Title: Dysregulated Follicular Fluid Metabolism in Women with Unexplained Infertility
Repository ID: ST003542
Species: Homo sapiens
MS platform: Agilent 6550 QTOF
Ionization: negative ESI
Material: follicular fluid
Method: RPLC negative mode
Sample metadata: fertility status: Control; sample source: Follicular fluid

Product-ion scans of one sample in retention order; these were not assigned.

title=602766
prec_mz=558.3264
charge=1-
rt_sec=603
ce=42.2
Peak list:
152.992,"27"
168.037,"27"
224.066,"89"
242.070,"21"
281.246,"14"
283.261,"1000"
284.264,"232"
285.263,"14"
$$$$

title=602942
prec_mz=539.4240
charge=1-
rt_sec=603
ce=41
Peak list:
141.125,"124"
171.102,"84"
179.178,"65"
255.229,"88"
297.235,"194"
315.250,"1000"
316.249,"144"
495.436,"77"
521.411,"95"
539.416,"85"
$$$$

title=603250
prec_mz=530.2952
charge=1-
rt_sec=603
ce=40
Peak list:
122.983,"19"
168.038,"39"
224.032,"16"
224.066,"141"
242.073,"24"
253.209,"16"
255.228,"1000"
256.184,"16"
256.232,"218"
305.243,"20"
$$$$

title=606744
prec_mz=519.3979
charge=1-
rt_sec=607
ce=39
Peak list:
125.095,"439"
297.240,"369"
297.271,"333"
391.318,"415"
403.317,"439"
457.402,"587"
501.384,"1000"
503.378,"360"
503.405,"693"
519.397,"479"
$$$$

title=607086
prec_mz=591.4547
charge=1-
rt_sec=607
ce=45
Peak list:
139.111,"418"
171.099,"1000"
201.107,"648"
211.129,"556"
295.224,"417"
297.240,"572"
315.248,"454"
573.442,"622"
575.465,"977"
591.452,"563"
$$$$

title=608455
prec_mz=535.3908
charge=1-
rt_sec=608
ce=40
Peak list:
295.223,"189"
297.239,"476"
311.290,"594"
313.236,"184"
315.247,"1000"
333.274,"233"
475.408,"259"
519.400,"438"
520.403,"200"
521.409,"304"
$$$$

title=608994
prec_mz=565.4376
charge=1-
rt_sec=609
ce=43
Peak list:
141.123,"85"
224.058,"92"
251.193,"164"
283.259,"1000"
284.266,"99"
297.241,"193"
313.231,"97"
315.249,"269"
531.436,"100"
549.447,"104"
$$$$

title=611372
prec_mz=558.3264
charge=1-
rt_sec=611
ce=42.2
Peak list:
152.983,"39"
152.993,"45"
168.040,"38"
169.045,"16"
224.065,"72"
242.072,"41"
281.245,"29"
283.259,"1000"
284.214,"20"
284.262,"197"
$$$$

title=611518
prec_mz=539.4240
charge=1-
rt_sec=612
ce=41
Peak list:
179.177,"166"
255.228,"439"
279.230,"292"
297.235,"292"
313.235,"217"
315.249,"1000"
316.247,"233"
477.424,"160"
495.436,"197"
521.412,"300"
$$$$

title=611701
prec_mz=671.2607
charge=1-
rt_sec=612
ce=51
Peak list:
111.936,"586"
148.863,"1000"
268.995,"391"
364.955,"342"
372.987,"336"
373.942,"395"
378.982,"325"
386.983,"418"
473.262,"570"
616.461,"454"
$$$$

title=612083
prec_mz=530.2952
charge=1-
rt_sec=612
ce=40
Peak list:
152.988,"43"
168.041,"41"
197.149,"16"
224.067,"66"
242.063,"16"
242.079,"20"
255.228,"1000"
256.230,"216"
257.230,"21"
477.382,"20"
$$$$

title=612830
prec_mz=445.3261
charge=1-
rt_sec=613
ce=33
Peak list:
151.108,"444"
205.154,"275"
279.226,"343"
403.348,"1000"
404.282,"294"
404.359,"459"
405.371,"519"
411.379,"376"
429.338,"342"
431.347,"688"
$$$$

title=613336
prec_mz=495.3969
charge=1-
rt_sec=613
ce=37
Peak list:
125.096,"264"
169.156,"619"
171.100,"304"
179.141,"399"
197.148,"371"
215.162,"531"
279.226,"599"
297.238,"1000"
477.380,"755"
495.402,"461"
$$$$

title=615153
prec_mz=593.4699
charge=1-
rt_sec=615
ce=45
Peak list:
277.210,"285"
279.228,"1000"
281.243,"217"
295.219,"247"
297.240,"629"
315.243,"583"
557.439,"264"
575.454,"557"
577.477,"294"
593.471,"440"
$$$$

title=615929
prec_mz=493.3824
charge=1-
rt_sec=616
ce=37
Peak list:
197.150,"659"
215.161,"931"
225.220,"889"
251.199,"451"
271.222,"986"
279.230,"1000"
297.240,"821"
298.243,"490"
477.388,"476"
478.397,"421"
$$$$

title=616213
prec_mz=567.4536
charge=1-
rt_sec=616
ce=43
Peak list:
127.109,"407"
201.110,"424"
225.218,"714"
253.211,"529"
271.221,"630"
283.252,"1000"
297.239,"519"
313.236,"785"
315.245,"699"
567.451,"545"
$$$$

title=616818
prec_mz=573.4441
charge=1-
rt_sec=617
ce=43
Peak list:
157.086,"868"
171.098,"794"
223.130,"709"
279.224,"1000"
293.198,"926"
555.438,"717"
556.435,"835"
557.407,"763"
557.441,"931"
573.447,"994"
$$$$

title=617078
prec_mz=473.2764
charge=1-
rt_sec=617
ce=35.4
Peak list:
201.024,"27"
205.156,"189"
279.230,"46"
413.366,"31"
431.370,"34"
432.961,"27"
457.193,"31"
457.251,"87"
457.364,"31"
473.274,"1000"
$$$$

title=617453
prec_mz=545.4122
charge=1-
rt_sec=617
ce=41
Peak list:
113.090,"793"
123.080,"578"
168.032,"762"
242.993,"539"
249.171,"640"
429.332,"665"
483.416,"667"
485.431,"566"
529.391,"604"
545.417,"1000"
$$$$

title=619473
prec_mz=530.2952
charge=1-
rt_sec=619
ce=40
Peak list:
152.985,"26"
168.026,"28"
168.042,"32"
224.061,"82"
242.073,"18"
255.228,"1000"
256.231,"151"
257.230,"20"
302.985,"14"
477.371,"14"
$$$$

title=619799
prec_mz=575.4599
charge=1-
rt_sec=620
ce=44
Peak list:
157.084,"728"
171.095,"720"
181.120,"629"
279.230,"529"
303.210,"522"
541.416,"907"
557.454,"762"
558.441,"617"
559.461,"699"
575.460,"1000"
$$$$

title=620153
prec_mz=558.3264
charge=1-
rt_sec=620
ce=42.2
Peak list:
152.993,"26"
168.043,"35"
224.063,"103"
242.075,"31"
271.226,"56"
281.245,"66"
283.258,"1000"
284.262,"262"
285.256,"23"
319.220,"32"
$$$$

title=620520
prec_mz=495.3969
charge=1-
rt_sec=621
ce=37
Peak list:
169.156,"333"
197.147,"348"
215.157,"648"
225.211,"314"
279.218,"438"
297.239,"1000"
433.363,"318"
433.398,"307"
477.385,"556"
495.402,"291"
$$$$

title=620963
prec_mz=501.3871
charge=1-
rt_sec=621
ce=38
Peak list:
227.200,"347"
279.224,"857"
439.391,"272"
459.412,"246"
483.341,"198"
483.379,"384"
484.383,"225"
485.391,"1000"
486.395,"318"
501.390,"365"
$$$$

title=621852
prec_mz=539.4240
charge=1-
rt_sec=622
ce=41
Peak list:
141.126,"282"
197.189,"559"
255.229,"1000"
256.235,"185"
271.223,"315"
297.222,"189"
315.247,"458"
467.396,"188"
477.413,"219"
485.388,"254"
$$$$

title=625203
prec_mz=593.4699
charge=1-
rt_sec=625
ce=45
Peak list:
171.100,"242"
279.227,"674"
281.245,"251"
295.223,"279"
297.239,"798"
298.241,"257"
313.233,"385"
315.251,"1000"
559.464,"304"
577.473,"528"
$$$$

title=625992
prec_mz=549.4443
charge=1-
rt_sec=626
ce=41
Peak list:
111.079,"494"
113.093,"450"
271.219,"575"
405.364,"450"
489.464,"494"
507.470,"603"
531.435,"684"
533.451,"1000"
534.450,"441"
549.441,"480"
$$$$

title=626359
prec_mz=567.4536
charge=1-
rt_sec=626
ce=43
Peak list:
171.100,"297"
201.111,"327"
225.219,"1000"
253.206,"264"
271.221,"934"
283.257,"182"
297.235,"358"
313.230,"212"
315.246,"596"
567.453,"234"
$$$$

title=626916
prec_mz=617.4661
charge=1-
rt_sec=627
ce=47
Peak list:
165.088,"187"
171.099,"237"
193.080,"327"
222.083,"331"
281.240,"257"
295.224,"195"
305.201,"273"
313.234,"552"
319.215,"171"
617.466,"1000"
$$$$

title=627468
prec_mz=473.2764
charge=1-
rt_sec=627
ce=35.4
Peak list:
205.130,"46"
205.158,"165"
206.146,"45"
227.127,"41"
266.987,"45"
279.231,"46"
345.977,"41"
414.980,"44"
457.245,"48"
473.272,"1000"
$$$$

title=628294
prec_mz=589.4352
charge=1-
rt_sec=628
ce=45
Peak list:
171.095,"332"
201.109,"410"
249.218,"306"
277.210,"311"
295.221,"1000"
297.235,"562"
313.232,"316"
463.408,"459"
481.416,"384"
575.453,"346"
$$$$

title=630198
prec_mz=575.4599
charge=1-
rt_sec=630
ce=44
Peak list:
171.095,"394"
279.224,"836"
295.218,"441"
297.236,"1000"
303.218,"353"
513.462,"385"
515.484,"373"
557.446,"524"
559.463,"417"
575.455,"415"
$$$$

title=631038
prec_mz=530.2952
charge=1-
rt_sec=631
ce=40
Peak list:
127.037,"31"
152.992,"19"
168.023,"28"
168.038,"39"
224.063,"91"
255.228,"1000"
256.230,"224"
469.427,"28"
512.410,"18"
513.417,"61"
$$$$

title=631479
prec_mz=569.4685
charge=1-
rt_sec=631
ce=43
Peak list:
225.216,"517"
226.223,"170"
253.213,"239"
271.221,"498"
295.193,"355"
295.224,"365"
297.238,"323"
313.230,"196"
315.251,"1000"
316.249,"170"
$$$$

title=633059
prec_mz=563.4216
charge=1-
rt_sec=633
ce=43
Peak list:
127.110,"311"
201.108,"485"
225.215,"658"
255.225,"311"
271.222,"1000"
279.228,"842"
281.240,"528"
295.222,"354"
297.238,"449"
313.229,"299"
$$$$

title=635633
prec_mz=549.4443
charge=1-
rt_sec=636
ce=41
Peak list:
225.218,"965"
271.216,"702"
295.221,"995"
296.232,"340"
297.238,"553"
489.457,"344"
507.468,"1000"
508.479,"499"
533.448,"697"
534.451,"334"
$$$$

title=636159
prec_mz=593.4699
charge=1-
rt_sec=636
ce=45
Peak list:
171.099,"218"
201.110,"185"
251.233,"348"
279.226,"629"
295.226,"206"
297.239,"1000"
298.242,"200"
313.233,"295"
315.249,"797"
577.475,"365"
$$$$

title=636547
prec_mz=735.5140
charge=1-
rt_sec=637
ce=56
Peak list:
168.039,"1000"
169.042,"45"
170.043,"15"
447.292,"10"
685.522,"31"
$$$$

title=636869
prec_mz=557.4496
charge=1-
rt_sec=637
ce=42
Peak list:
224.065,"168"
281.243,"164"
283.257,"1000"
284.257,"150"
495.449,"302"
496.452,"146"
539.433,"271"
541.454,"245"
542.461,"146"
557.451,"186"
$$$$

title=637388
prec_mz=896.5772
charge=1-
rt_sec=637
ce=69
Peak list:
101.023,"1000"
113.019,"701"
119.035,"216"
168.040,"258"
224.986,"244"
290.967,"239"
357.983,"184"
412.005,"229"
504.473,"188"
893.244,"307"
$$$$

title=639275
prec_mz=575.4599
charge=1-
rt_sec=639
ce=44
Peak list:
279.200,"310"
279.229,"724"
295.224,"1000"
296.227,"231"
297.236,"834"
298.244,"259"
515.474,"278"
533.481,"308"
559.461,"528"
560.471,"248"
$$$$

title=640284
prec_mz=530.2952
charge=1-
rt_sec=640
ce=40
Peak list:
152.991,"26"
168.041,"35"
224.064,"109"
255.228,"1000"
256.230,"159"
322.989,"27"
469.435,"28"
471.454,"50"
513.419,"78"
515.445,"54"
$$$$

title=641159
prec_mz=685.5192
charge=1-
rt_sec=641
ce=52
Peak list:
168.039,"1000"
169.033,"31"
170.044,"15"
180.978,"10"
404.311,"10"
$$$$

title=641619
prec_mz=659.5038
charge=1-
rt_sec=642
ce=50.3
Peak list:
111.006,"20"
126.880,"35"
126.899,"24"
140.011,"172"
168.039,"1000"
169.044,"23"
170.041,"19"
227.201,"29"
375.001,"19"
392.965,"24"
$$$$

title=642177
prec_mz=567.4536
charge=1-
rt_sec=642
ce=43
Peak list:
225.217,"883"
255.229,"176"
271.220,"1000"
272.222,"218"
283.260,"489"
297.234,"241"
313.232,"200"
315.247,"963"
316.251,"243"
525.485,"232"
$$$$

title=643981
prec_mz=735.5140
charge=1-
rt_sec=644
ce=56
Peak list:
168.040,"1000"
169.043,"41"
687.534,"13"
$$$$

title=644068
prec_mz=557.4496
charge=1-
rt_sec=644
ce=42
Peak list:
221.148,"296"
283.259,"1000"
284.265,"319"
495.451,"642"
496.450,"420"
497.464,"649"
539.434,"529"
540.444,"258"
541.454,"847"
557.450,"457"
$$$$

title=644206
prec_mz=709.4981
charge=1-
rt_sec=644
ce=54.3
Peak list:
168.040,"1000"
169.045,"57"
227.199,"10"
659.431,"12"
659.501,"24"
660.515,"10"
$$$$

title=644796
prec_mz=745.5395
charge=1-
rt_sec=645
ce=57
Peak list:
140.010,"14"
168.039,"1000"
169.043,"42"
196.034,"14"
209.001,"13"
449.288,"11"
685.521,"13"
687.542,"24"
$$$$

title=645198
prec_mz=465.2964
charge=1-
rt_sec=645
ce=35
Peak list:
278.979,"59"
291.968,"60"
302.993,"46"
337.166,"79"
361.007,"47"
377.202,"43"
388.937,"41"
421.346,"42"
424.370,"48"
465.295,"1000"
$$$$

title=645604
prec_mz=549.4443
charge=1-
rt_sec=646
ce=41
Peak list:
225.218,"1000"
253.214,"301"
271.223,"941"
279.232,"131"
295.223,"531"
297.236,"358"
507.468,"535"
508.471,"244"
515.436,"168"
533.444,"491"
$$$$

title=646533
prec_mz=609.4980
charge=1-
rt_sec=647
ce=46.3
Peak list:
475.445,"60"
475.479,"85"
517.452,"243"
518.456,"106"
519.380,"115"
519.470,"1000"
520.470,"324"
535.461,"138"
537.478,"521"
538.486,"250"
$$$$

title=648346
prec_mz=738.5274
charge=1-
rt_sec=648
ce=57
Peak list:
139.993,"12"
168.039,"1000"
169.043,"87"
170.047,"23"
255.226,"28"
279.231,"38"
687.473,"11"
687.541,"12"
688.548,"18"
$$$$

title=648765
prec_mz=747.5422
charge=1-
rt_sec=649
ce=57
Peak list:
168.040,"1000"
169.038,"51"
170.041,"22"
206.201,"15"
303.206,"15"
303.230,"18"
436.220,"13"
437.260,"14"
449.301,"14"
687.535,"14"
$$$$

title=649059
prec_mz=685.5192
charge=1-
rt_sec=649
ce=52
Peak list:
140.002,"11"
168.039,"1000"
169.042,"47"
$$$$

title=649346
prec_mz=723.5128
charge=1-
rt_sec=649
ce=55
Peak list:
140.011,"31"
163.001,"29"
168.039,"1000"
169.043,"83"
279.229,"81"
303.185,"21"
303.227,"22"
304.231,"36"
673.518,"53"
674.529,"43"
$$$$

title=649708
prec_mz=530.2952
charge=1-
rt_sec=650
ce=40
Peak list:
108.990,"24"
152.994,"33"
168.036,"69"
224.065,"111"
242.079,"19"
255.227,"1000"
256.231,"265"
471.457,"28"
513.427,"16"
515.416,"32"
$$$$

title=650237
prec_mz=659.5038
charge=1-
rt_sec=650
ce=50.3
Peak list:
126.905,"94"
139.993,"75"
140.007,"107"
168.040,"1000"
169.045,"43"
170.046,"41"
241.192,"32"
266.103,"38"
344.818,"34"
501.963,"34"
$$$$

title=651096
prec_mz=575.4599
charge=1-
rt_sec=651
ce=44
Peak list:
153.002,"255"
155.114,"252"
251.235,"587"
279.231,"281"
281.236,"313"
295.222,"487"
297.238,"1000"
298.240,"463"
533.490,"355"
559.470,"313"
$$$$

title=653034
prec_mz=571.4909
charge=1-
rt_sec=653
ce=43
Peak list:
114.027,"837"
127.021,"477"
183.097,"367"
295.157,"603"
295.211,"1000"
295.224,"1000"
332.955,"450"
519.474,"618"
531.469,"481"
555.463,"632"
$$$$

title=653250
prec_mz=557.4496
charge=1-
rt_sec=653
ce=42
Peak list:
181.120,"249"
283.259,"1000"
284.262,"271"
495.449,"291"
497.458,"498"
498.457,"209"
539.440,"443"
540.448,"316"
541.455,"516"
543.474,"228"
$$$$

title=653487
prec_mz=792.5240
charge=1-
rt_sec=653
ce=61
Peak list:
168.037,"68"
224.065,"64"
253.172,"11"
253.211,"18"
255.227,"425"
256.228,"72"
279.227,"1000"
280.230,"170"
281.211,"17"
281.243,"32"
$$$$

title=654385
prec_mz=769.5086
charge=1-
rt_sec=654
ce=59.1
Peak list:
115.071,"1000"
152.993,"505"
168.040,"729"
255.215,"765"
255.229,"873"
256.237,"456"
279.221,"840"
280.237,"447"
281.242,"606"
285.209,"460"
$$$$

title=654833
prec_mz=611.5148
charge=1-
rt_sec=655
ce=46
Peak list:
314.980,"66"
338.954,"70"
370.979,"55"
519.469,"1000"
520.407,"101"
520.469,"416"
521.466,"97"
537.416,"130"
537.483,"575"
538.487,"245"
$$$$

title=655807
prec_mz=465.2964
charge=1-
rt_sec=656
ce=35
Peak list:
120.990,"69"
152.992,"65"
239.152,"63"
280.987,"98"
297.026,"66"
304.970,"90"
331.220,"72"
340.983,"79"
386.980,"73"
465.301,"1000"
$$$$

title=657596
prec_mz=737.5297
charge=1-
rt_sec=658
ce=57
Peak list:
168.039,"1000"
169.044,"59"
170.040,"22"
255.185,"12"
255.221,"13"
279.227,"20"
281.228,"22"
687.485,"13"
687.539,"18"
688.487,"20"
$$$$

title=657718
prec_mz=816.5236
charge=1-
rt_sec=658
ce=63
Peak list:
168.040,"136"
224.062,"118"
255.227,"1000"
256.227,"96"
279.228,"790"
280.230,"118"
281.240,"140"
303.227,"428"
304.231,"140"
305.241,"123"
$$$$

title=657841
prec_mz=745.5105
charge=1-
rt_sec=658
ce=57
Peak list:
115.074,"73"
140.010,"78"
168.040,"1000"
169.036,"65"
196.032,"101"
239.232,"114"
256.236,"50"
257.230,"45"
281.231,"45"
303.228,"75"
$$$$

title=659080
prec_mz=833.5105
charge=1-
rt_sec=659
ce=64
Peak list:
152.992,"384"
222.998,"110"
241.005,"597"
255.229,"1000"
256.227,"167"
279.183,"113"
279.228,"735"
280.228,"166"
281.241,"287"
282.248,"86"
$$$$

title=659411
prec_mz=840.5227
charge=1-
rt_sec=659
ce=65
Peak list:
168.040,"516"
224.065,"129"
255.226,"941"
256.231,"176"
259.243,"97"
279.229,"1000"
280.232,"187"
281.241,"303"
303.228,"423"
305.244,"85"
$$$$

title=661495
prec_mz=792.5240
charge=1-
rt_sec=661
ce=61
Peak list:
152.993,"20"
168.039,"79"
224.064,"49"
255.228,"477"
256.195,"15"
256.232,"66"
279.228,"1000"
280.230,"171"
281.241,"82"
282.246,"16"
$$$$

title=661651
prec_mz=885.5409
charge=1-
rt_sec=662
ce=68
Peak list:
152.992,"343"
222.998,"123"
241.007,"538"
242.013,"58"
259.017,"63"
283.259,"1000"
284.263,"202"
303.181,"64"
303.228,"311"
304.232,"67"
$$$$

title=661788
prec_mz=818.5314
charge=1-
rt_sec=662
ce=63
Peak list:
168.037,"263"
224.068,"165"
255.228,"1000"
256.231,"275"
279.183,"159"
279.229,"952"
280.231,"166"
281.239,"318"
303.228,"408"
305.243,"647"
$$$$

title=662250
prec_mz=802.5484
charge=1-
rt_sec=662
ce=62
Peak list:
152.993,"75"
168.040,"123"
224.066,"77"
241.212,"51"
255.228,"522"
256.228,"121"
279.226,"1000"
280.230,"175"
281.239,"127"
303.227,"102"
$$$$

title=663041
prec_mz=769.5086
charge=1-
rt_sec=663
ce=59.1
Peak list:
138.979,"182"
140.005,"380"
152.993,"488"
168.039,"648"
255.227,"927"
256.231,"444"
279.226,"718"
281.243,"1000"
282.244,"199"
306.248,"191"
$$$$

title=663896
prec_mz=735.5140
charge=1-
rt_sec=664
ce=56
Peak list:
168.039,"1000"
169.043,"28"
687.481,"11"
687.538,"24"
688.539,"14"
$$$$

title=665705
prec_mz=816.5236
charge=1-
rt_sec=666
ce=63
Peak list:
168.040,"222"
255.229,"1000"
256.234,"149"
259.241,"82"
279.227,"604"
280.233,"100"
281.244,"165"
303.224,"489"
304.232,"101"
305.240,"240"
$$$$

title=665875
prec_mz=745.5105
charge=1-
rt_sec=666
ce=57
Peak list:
115.075,"84"
168.036,"1000"
196.026,"113"
255.226,"165"
256.233,"109"
279.208,"86"
279.228,"186"
281.241,"239"
282.242,"108"
283.255,"128"
$$$$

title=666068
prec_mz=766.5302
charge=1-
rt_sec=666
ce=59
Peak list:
140.007,"319"
152.989,"118"
168.036,"597"
253.210,"215"
255.225,"1000"
279.227,"426"
281.242,"273"
283.259,"840"
303.225,"403"
305.243,"317"
$$$$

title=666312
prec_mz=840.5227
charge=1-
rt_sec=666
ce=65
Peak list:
168.039,"307"
224.065,"128"
255.227,"1000"
256.229,"146"
259.237,"110"
279.223,"256"
281.201,"69"
281.242,"332"
303.227,"270"
329.237,"88"
$$$$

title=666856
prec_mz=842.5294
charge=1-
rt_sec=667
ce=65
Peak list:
168.039,"717"
224.065,"289"
255.227,"1000"
256.226,"191"
279.227,"386"
281.239,"764"
283.254,"560"
284.263,"160"
303.225,"753"
305.239,"221"
$$$$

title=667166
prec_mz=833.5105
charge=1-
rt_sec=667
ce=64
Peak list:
152.993,"401"
222.993,"87"
241.005,"371"
253.213,"117"
255.228,"1000"
256.231,"127"
279.227,"595"
280.230,"124"
281.241,"387"
283.252,"119"
$$$$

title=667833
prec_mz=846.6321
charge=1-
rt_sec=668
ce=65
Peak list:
168.037,"468"
224.066,"488"
255.226,"558"
269.243,"497"
279.225,"627"
281.239,"379"
283.256,"1000"
284.259,"343"
303.217,"648"
305.244,"658"
$$$$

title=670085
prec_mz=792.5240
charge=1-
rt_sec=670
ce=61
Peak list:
168.037,"62"
224.026,"13"
224.064,"27"
255.228,"508"
256.187,"15"
256.231,"77"
279.228,"1000"
280.231,"187"
281.244,"199"
282.238,"24"
$$$$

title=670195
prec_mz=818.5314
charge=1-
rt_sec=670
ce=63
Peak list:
168.041,"234"
224.063,"133"
255.229,"769"
279.226,"1000"
280.230,"159"
281.244,"354"
283.254,"225"
303.227,"149"
305.240,"537"
306.246,"121"
$$$$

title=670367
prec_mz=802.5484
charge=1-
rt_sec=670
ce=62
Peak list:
168.039,"143"
224.063,"56"
255.228,"785"
256.230,"107"
279.226,"1000"
280.232,"203"
281.213,"136"
281.244,"325"
303.223,"167"
304.232,"74"
$$$$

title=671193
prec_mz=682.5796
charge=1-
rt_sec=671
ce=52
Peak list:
116.074,"772"
118.990,"935"
326.008,"869"
345.263,"688"
353.968,"863"
388.951,"729"
390.966,"869"
393.008,"798"
416.990,"688"
596.446,"1000"
$$$$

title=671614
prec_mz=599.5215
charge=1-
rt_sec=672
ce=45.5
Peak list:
142.977,"812"
256.974,"617"
256.996,"807"
353.982,"643"
390.989,"622"
396.990,"630"
415.962,"711"
423.901,"629"
465.978,"730"
564.517,"1000"
$$$$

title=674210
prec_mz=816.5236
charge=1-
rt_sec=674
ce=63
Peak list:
168.039,"242"
224.064,"144"
255.228,"1000"
256.227,"110"
279.228,"452"
280.231,"67"
281.241,"122"
303.227,"337"
304.229,"103"
305.240,"365"
$$$$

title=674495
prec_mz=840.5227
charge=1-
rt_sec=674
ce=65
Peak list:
168.038,"289"
224.063,"97"
255.227,"1000"
256.229,"178"
279.230,"193"
281.243,"206"
283.257,"239"
303.226,"360"
305.238,"79"
329.239,"135"
$$$$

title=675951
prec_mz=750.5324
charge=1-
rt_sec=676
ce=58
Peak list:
140.008,"186"
168.039,"1000"
196.036,"276"
239.237,"201"
255.229,"291"
279.221,"386"
303.225,"971"
304.229,"242"
305.232,"236"
331.260,"214"
$$$$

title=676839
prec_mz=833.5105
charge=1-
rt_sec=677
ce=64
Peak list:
152.992,"605"
168.040,"145"
241.007,"668"
253.211,"189"
255.227,"1000"
256.231,"172"
279.227,"691"
280.231,"138"
281.243,"829"
283.257,"327"
$$$$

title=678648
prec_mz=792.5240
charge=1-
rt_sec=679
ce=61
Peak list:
152.993,"27"
168.040,"148"
224.064,"52"
255.228,"710"
256.232,"136"
279.227,"1000"
280.231,"212"
281.243,"540"
282.245,"76"
283.257,"43"
$$$$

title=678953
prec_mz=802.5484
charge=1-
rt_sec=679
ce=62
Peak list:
168.038,"77"
224.067,"84"
255.226,"595"
256.230,"135"
279.228,"1000"
280.234,"234"
281.240,"464"
303.226,"184"
304.233,"61"
305.241,"73"
$$$$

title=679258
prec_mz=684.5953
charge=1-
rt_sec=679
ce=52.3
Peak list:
125.093,"195"
168.023,"535"
168.041,"1000"
197.006,"162"
205.981,"230"
297.201,"155"
316.983,"184"
340.948,"173"
342.978,"177"
376.987,"184"
$$$$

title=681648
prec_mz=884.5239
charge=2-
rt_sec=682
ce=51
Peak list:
152.992,"309"
222.996,"133"
241.007,"798"
259.018,"78"
283.259,"1000"
284.261,"137"
303.228,"858"
304.230,"158"
419.249,"126"
581.302,"102"
$$$$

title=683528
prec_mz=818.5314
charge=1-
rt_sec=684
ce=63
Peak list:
168.040,"226"
224.064,"66"
255.225,"212"
256.229,"64"
279.227,"1000"
280.232,"157"
281.242,"153"
283.259,"387"
305.244,"273"
306.247,"53"
$$$$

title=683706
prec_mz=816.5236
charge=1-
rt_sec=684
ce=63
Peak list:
168.038,"454"
255.227,"991"
256.232,"151"
279.226,"1000"
281.243,"229"
283.259,"277"
303.227,"318"
304.232,"105"
305.245,"685"
306.245,"115"
$$$$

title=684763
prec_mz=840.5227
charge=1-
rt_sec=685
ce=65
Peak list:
168.039,"556"
224.066,"159"
255.226,"1000"
256.229,"156"
279.228,"112"
281.241,"249"
283.257,"622"
303.227,"633"
305.241,"105"
331.258,"93"
$$$$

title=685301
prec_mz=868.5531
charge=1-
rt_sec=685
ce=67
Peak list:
163.074,"99"
168.038,"199"
224.067,"176"
279.231,"187"
281.242,"276"
283.257,"1000"
284.234,"95"
284.260,"159"
329.242,"113"
331.261,"77"
$$$$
